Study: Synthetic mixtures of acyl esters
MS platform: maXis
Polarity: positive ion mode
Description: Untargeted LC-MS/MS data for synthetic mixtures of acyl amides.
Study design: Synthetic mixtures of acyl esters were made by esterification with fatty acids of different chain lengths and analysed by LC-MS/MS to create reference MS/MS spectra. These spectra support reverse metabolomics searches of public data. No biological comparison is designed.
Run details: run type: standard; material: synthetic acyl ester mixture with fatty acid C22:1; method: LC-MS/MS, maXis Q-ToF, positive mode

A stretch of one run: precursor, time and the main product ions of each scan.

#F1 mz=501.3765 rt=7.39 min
501.377 <999>
237.110 <82>
181.081 <70>
499.370 <55>

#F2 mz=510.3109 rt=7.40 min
510.310 <999>
248.163 <489>
170.153 <185>
398.187 <97>
249.167 <83>
171.156 <53>
221.116 <45>
254.248 <38>
321.322 <37>
209.081 <36>
507.332 <32>
250.166 <29>
271.278 <28>
181.081 <28>

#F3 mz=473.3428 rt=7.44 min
473.346 <999>
471.327 <58>

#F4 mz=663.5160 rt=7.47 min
663.514 <999>
395.275 <138>
384.385 <104>
324.325 <62>
521.414 <59>
661.475 <53>
465.355 <51>
409.294 <50>
366.371 <49>
385.387 <44>
451.337 <41>
392.287 <39>
410.297 <39>
601.495 <39>

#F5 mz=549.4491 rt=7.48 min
549.448 <999>
546.405 <274>
547.379 <130>
193.086 <90>
547.438 <74>
546.460 <44>
225.143 <44>

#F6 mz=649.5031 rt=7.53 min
649.502 <999>
489.384 <93>
646.598 <72>
245.226 <69>
647.438 <64>
249.147 <61>
490.406 <50>
647.524 <50>
475.381 <48>
263.234 <46>
451.340 <43>
151.114 <38>
352.362 <37>

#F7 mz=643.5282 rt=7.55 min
643.528 <999>
321.240 <307>
322.242 <54>
345.277 <35>
601.477 <22>
341.287 <18>
641.587 <17>
195.097 <15>
641.520 <15>
602.485 <14>
149.134 <13>
325.163 <13>
323.245 <12>

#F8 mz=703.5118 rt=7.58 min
703.512 <999>
589.444 <221>
365.193 <166>
251.124 <165>
475.374 <65>
590.447 <65>
366.196 <38>
252.129 <31>
476.377 <27>
591.446 <17>
701.599 <9>
367.194 <9>

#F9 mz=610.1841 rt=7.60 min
355.070 <999>
239.095 <457>
299.061 <442>
285.010 <431>
356.070 <308>
167.054 <211>
357.067 <199>
149.044 <193>
221.083 <165>
418.996 <153>
286.011 <132>
300.061 <119>
281.051 <106>
266.998 <100>
415.037 <96>
344.978 <94>
400.983 <82>
240.095 <80>

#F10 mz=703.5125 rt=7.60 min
703.513 <999>
251.124 <250>
589.444 <243>
365.193 <235>
590.445 <112>
475.374 <85>
252.129 <33>
366.200 <31>
476.379 <28>
591.456 <26>
477.380 <8>

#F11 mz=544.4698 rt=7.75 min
544.473 <999>
184.169 <221>
206.152 <149>
193.083 <90>

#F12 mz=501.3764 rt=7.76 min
501.377 <999>
295.155 <50>

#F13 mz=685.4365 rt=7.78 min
685.436 <999>

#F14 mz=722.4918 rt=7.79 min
685.436 <999>
551.329 <854>
495.266 <745>
607.392 <734>
663.453 <518>
552.332 <320>
608.396 <298>
496.270 <262>
664.457 <222>
686.440 <215>
439.200 <151>
609.396 <74>
665.462 <73>
553.332 <64>
497.273 <59>
440.209 <40>

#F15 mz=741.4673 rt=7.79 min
551.329 <999>
495.265 <961>
607.392 <802>
552.335 <430>
663.454 <334>
608.391 <324>
664.461 <255>
496.270 <221>
439.202 <179>
609.401 <94>
739.502 <89>
738.507 <75>
553.345 <70>
665.466 <64>
498.272 <63>
686.441 <60>
293.133 <60>
739.632 <55>

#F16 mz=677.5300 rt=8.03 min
677.533 <999>
489.382 <76>
411.309 <61>
503.402 <52>

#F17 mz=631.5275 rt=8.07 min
265.252 <999>
247.242 <486>
283.263 <383>
149.129 <345>
628.530 <260>
631.532 <259>
629.530 <234>
177.162 <212>
171.137 <199>
163.145 <161>
209.188 <160>
167.143 <156>
191.178 <146>
153.126 <145>
157.122 <118>
195.173 <108>
213.184 <103>
181.157 <102>

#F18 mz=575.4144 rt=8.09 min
575.411 <999>
572.500 <276>
573.500 <221>
573.408 <57>
234.182 <42>
181.083 <33>

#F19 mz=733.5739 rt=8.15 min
733.575 <999>
395.255 <459>
396.258 <100>
731.610 <28>
398.264 <25>

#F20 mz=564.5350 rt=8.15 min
226.214 <999>
561.396 <454>
244.228 <273>
562.402 <252>
227.218 <252>
282.277 <73>
156.138 <59>
245.233 <54>

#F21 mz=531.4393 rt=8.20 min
198.185 <999>

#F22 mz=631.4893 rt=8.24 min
631.490 <999>
293.172 <201>
589.444 <98>
475.377 <84>
590.449 <50>
294.176 <40>
251.122 <27>
476.380 <24>
163.146 <16>
179.102 <11>
477.379 <9>

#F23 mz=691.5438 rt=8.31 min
691.550 <999>
381.263 <69>

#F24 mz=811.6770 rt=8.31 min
811.677 <999>
557.451 <214>
558.449 <71>
238.107 <44>
809.698 <40>
809.560 <39>
293.172 <37>

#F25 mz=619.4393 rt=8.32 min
619.439 <999>
291.230 <124>
540.007 <68>
617.508 <67>
616.509 <61>
263.131 <58>
149.133 <53>
329.153 <51>
197.077 <50>
193.081 <48>
617.418 <48>

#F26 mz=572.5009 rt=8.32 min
572.501 <999>
234.183 <26>
253.101 <14>

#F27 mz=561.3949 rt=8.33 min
561.397 <999>
245.227 <203>
559.380 <187>
559.518 <108>
147.113 <105>
167.142 <100>
179.143 <81>
151.110 <67>
263.232 <65>
161.126 <57>
237.104 <55>

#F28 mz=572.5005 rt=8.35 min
572.499 <999>
234.182 <26>

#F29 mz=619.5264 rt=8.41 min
619.532 <999>
291.230 <613>
617.452 <292>
617.414 <278>
240.231 <253>
558.012 <230>

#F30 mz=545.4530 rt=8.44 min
545.452 <999>
503.399 <81>
